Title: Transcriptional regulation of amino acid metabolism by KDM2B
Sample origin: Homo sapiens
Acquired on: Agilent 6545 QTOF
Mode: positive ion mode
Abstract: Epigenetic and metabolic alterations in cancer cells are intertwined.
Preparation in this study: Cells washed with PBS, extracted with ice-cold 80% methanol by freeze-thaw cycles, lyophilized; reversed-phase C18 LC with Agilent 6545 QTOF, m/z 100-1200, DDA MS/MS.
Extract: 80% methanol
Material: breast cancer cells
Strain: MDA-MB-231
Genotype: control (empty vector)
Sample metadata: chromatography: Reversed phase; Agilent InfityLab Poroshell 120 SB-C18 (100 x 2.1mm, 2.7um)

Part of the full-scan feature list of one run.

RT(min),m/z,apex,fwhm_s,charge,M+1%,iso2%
19.07,136.0613,2.8e5,47,-,-,-
19.08,177.1379,1.1e6,31,-,-,-
19.08,193.1691,2.0e5,33,-,-,-
19.10,239.9918,1.9e5,37,-,-,-
19.10,188.2113,1.9e5,21,-,-,-
19.10,592.9391,1.8e5,36,-,-,-
19.11,160.9896,5.3e5,45,-,-,-
19.11,399.3788,1.6e5,22,-,-,-
19.12,182.0229,9.3e5,33,-,-,-
19.13,310.9136,5.0e5,37,-,-,-
19.13,156.9522,4.1e5,50,-,-,-
19.13,295.9270,3.5e5,41,-,-,-
19.13,145.9894,2.5e5,123,-,-,-
19.14,125.0388,4.0e5,77,-,-,-
19.14,192.1570,2.4e5,30,-,-,-
19.15,145.1694,3.6e5,30,-,-,-
19.21,194.1170,3.7e5,71,-,-,-
19.21,208.0105,1.9e5,8,-,-,-
19.29,123.0550,5.9e5,424,-,-,-
19.30,232.1798,1.2e6,36,-,-,-
19.30,149.9971,3.4e5,51,-,-,-
19.32,130.9874,2.8e5,60,-,-,-
19.36,233.1831,1.8e5,36,-,-,-
19.39,104.1071,3.8e5,92,-,-,-
19.43,205.0025,3.9e5,105,-,-,-
19.43,136.0212,2.4e5,13,-,-,-
19.44,294.9187,7.7e5,47,-,-,-
19.45,100.1122,4.4e5,6,-,-,-
19.45,181.0283,3.2e5,37,-,-,-
19.50,185.9735,5.0e5,70,-,-,-
19.50,158.0960,1.7e5,3,-,-,-
19.58,194.0070,5.6e5,66,-,-,-
19.58,119.9866,2.4e5,73,-,-,-
19.59,272.9163,2.0e5,55,-,-,-
19.62,172.0319,5.6e5,60,-,-,-
19.63,171.0331,5.8e5,62,-,-,-
19.63,100.0759,4.0e5,204,-,-,-
19.64,309.9061,2.9e5,58,-,-,-
19.68,187.9703,1.7e5,64,-,-,-
19.70,90.0916,2.4e5,107,-,-,-
19.71,168.0073,2.8e5,61,-,-,-
19.85,136.0613,2.2e5,4,-,-,-
19.90,136.0213,2.0e5,4,-,-,-
19.90,271.9082,1.7e5,85,-,-,-
19.98,280.9034,2.2e5,77,-,-,-
19.99,136.0616,2.2e5,15,-,-,-
20.00,308.8982,2.7e5,80,-,-,-
20.03,91.0392,1.7e5,43,-,-,-
20.13,145.0492,1.7e5,53,-,-,-
20.20,178.9630,5.0e5,13,-,-,-
20.39,136.0213,2.5e5,16,-,-,-
20.44,179.0630,5.1e5,19,-,-,-
20.47,104.0707,1.8e5,6,-,-,-
20.65,178.9630,4.9e5,4,-,-,-
20.81,136.0213,2.5e5,24,-,-,-
20.95,90.0553,2.2e5,11,-,-,-
20.97,104.0707,2.1e5,22,-,-,-
21.20,104.1070,2.4e5,8,-,-,-
21.26,90.0916,2.0e5,8,-,-,-
21.31,104.0707,2.0e5,4,-,-,-
21.31,113.9637,1.7e5,40,-,-,-
21.37,162.9682,1.7e5,11,-,-,-
21.38,104.1070,3.1e5,6,-,-,-
21.39,90.0916,2.0e5,5,-,-,-
21.40,136.0613,2.4e5,16,-,-,-
21.51,104.1070,2.5e5,7,-,-,-
21.60,136.0210,2.5e5,14,-,-,-
21.62,437.4351,3.6e5,231,-,-,-
21.66,136.0613,2.4e5,6,-,-,-
21.86,113.9637,1.9e5,37,-,-,-
21.89,104.1071,2.8e5,23,-,-,-
22.00,136.0614,2.3e5,18,-,-,-
22.02,90.0553,2.4e5,33,-,-,-
22.04,104.0707,2.2e5,32,-,-,-
22.18,104.0707,2.2e5,39,-,-,-
22.33,90.0553,2.3e5,82,-,-,-
22.61,104.1070,3.2e5,34,-,-,-
22.70,113.9637,1.7e5,29,-,-,-
22.76,136.0614,2.2e5,19,-,-,-
22.88,136.0213,3.2e5,32,-,-,-
22.90,158.0960,2.0e5,31,-,-,-
23.02,104.0707,2.0e5,5,-,-,-
23.03,149.0120,2.4e5,8,-,-,-
23.10,136.9891,3.9e5,11,-,-,-
23.11,104.1071,2.4e5,9,-,-,-
23.17,136.0616,2.3e5,7,-,-,-
23.17,148.9758,2.3e5,56,-,-,-
23.17,113.9637,1.6e5,15,-,-,-
23.33,136.9529,3.9e5,10,-,-,-
23.34,149.0119,2.3e5,8,-,-,-
23.37,104.1072,2.6e5,17,-,-,-
23.40,136.9892,3.8e5,10,-,-,-
23.50,136.0615,2.4e5,73,-,-,-
23.63,104.1071,2.7e5,19,-,-,-
23.93,90.0553,2.2e5,203,-,-,-
23.93,104.0707,2.0e5,3,-,-,-
23.97,104.1070,2.4e5,7,-,-,-
24.08,104.0707,2.1e5,7,-,-,-
24.11,148.9758,2.2e5,14,-,-,-
24.24,104.0707,2.0e5,14,-,-,-
24.51,104.1072,2.1e5,5,-,-,-
24.66,136.0213,2.5e5,14,-,-,-
24.88,104.1071,3.3e5,14,-,-,-
25.09,136.0214,2.3e5,9,-,-,-
25.14,104.1071,2.8e5,24,-,-,-
25.44,104.0707,2.0e5,14,-,-,-
25.54,136.0615,2.3e5,66,-,-,-
25.66,104.1070,2.3e5,23,-,-,-
25.68,122.9738,3.7e5,10,-,-,-
25.81,104.0707,1.9e5,12,-,-,-
25.84,98.9844,2.0e5,91,-,-,-
25.85,104.1071,3.0e5,12,-,-,-
26.19,136.0214,2.4e5,7,-,-,-
26.21,104.0707,1.9e5,14,-,-,-
26.25,123.0551,3.8e5,45,-,-,-
26.36,136.0614,2.3e5,28,-,-,-
26.43,104.1071,2.7e5,22,-,-,-
26.55,104.1070,2.0e5,5,-,-,-
26.72,104.0707,2.2e5,21,-,-,-
26.82,104.1071,2.7e5,4,-,-,-
26.84,136.0213,2.5e5,19,-,-,-
26.85,123.0550,3.5e5,29,-,-,-
26.93,104.0707,1.9e5,7,-,-,-
26.95,136.0615,2.3e5,43,-,-,-
27.01,98.9844,1.8e5,77,-,-,-
27.11,123.0551,3.5e5,4,-,-,-
27.13,104.1071,2.5e5,17,-,-,-
27.27,123.0550,3.4e5,8,-,-,-
27.30,104.1072,2.2e5,5,-,-,-
27.36,99.0442,1.7e5,7,-,-,-
27.39,104.0707,1.9e5,5,-,-,-
27.44,104.1072,2.0e5,4,-,-,-
27.63,122.9738,3.3e5,9,-,-,-
27.69,123.0550,3.4e5,31,-,-,-
27.72,136.0214,2.4e5,14,-,-,-
27.96,99.0442,1.6e5,4,-,-,-
27.99,122.9738,3.4e5,10,-,-,-
28.12,99.0442,1.8e5,7,-,-,-
28.14,123.0550,3.4e5,14,-,-,-
28.26,98.9844,1.7e5,10,-,-,-
28.27,104.1070,2.9e5,30,-,-,-
28.27,136.0212,1.9e5,7,-,-,-
28.43,98.9844,1.8e5,24,-,-,-
28.45,123.0550,3.3e5,7,-,-,-
28.45,104.0707,2.2e5,14,-,-,-
28.49,99.0442,1.9e5,17,-,-,-
28.53,136.0614,2.2e5,108,-,-,-
28.53,104.1070,2.2e5,6,-,-,-
28.57,122.9738,3.6e5,23,-,-,-
28.66,104.1071,3.0e5,9,-,-,-
28.79,123.0550,3.4e5,17,-,-,-
28.80,104.0707,1.8e5,6,-,-,-
29.07,104.0707,1.9e5,9,-,-,-
29.08,123.0550,3.1e5,11,-,-,-
29.11,99.0442,1.8e5,19,-,-,-
29.15,104.1070,2.0e5,6,-,-,-
29.26,122.9738,3.3e5,30,-,-,-
29.26,104.0707,1.9e5,3,-,-,-
29.31,99.0442,1.7e5,11,-,-,-
29.48,98.9844,1.9e5,20,-,-,-
29.52,122.9738,3.5e5,12,-,-,-
29.59,123.0550,3.0e5,5,-,-,-
29.64,122.9738,3.5e5,5,-,-,-
29.65,99.0442,1.9e5,11,-,-,-
29.70,136.0615,2.0e5,8,-,-,-
29.71,104.0707,2.1e5,14,-,-,-
29.77,104.1071,2.9e5,7,-,-,-
29.79,136.0212,2.0e5,9,-,-,-
